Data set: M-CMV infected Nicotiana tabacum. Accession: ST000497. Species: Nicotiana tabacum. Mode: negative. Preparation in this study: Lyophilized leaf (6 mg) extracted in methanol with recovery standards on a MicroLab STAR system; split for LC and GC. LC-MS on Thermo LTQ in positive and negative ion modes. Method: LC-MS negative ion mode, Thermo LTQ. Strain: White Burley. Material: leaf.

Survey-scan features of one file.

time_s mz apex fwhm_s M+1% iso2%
381 356.1 1.5e3 6 - -
381 272.7 9.9e2 7 - -
381 160.2 1.8e3 4 - -
381 176.1 7.7e2 21 - -
382 118.1 1.5e3 26 - -
383 221.0 9.4e2 19 - -
383 146.0 4.3e3 26 - -
383 265.0 7.2e2 7 - -
384 104.1 2.4e3 26 - -
384 163.0 3.3e3 26 - -
384 198.1 1.2e3 22 - -
385 164.1 5.5e3 25 - -
385 191.1 1.5e3 19 - -
386 144.1 2.9e3 24 - -
386 211.0 1.6e3 20 - -
386 103.0 4.2e3 43 - -
386 250.3 1.4e3 12 - -
386 110.1 7.4e2 28 - -
386 210.1 7.2e2 29 - -
387 154.1 8.5e2 20 - -
387 82.2 1.0e3 17 - -
388 116.1 1.5e3 36 - -
389 206.9 1.8e3 28 - -
389 142.1 1.5e3 23 - -
389 236.3 9.1e2 4 - -
390 206.3 9.7e2 13 - -
391 90.3 3.6e3 11 - -
391 134.1 1.9e3 29 - -
391 192.2 9.1e2 6 - -
391 212.1 8.2e2 21 - -
392 193.0 1.2e3 28 - -
394 156.1 9.7e2 33 - -
396 222.2 9.1e2 10 - -
398 236.6 1.1e3 9 - -
398 82.4 7.5e2 7 - -
404 236.9 7.8e2 37 - -
414 88.3 2.8e3 12 - -
420 178.3 1.4e3 8 - -
436 222.1 8.3e2 8 - -
438 111.1 1.1e3 9 - -
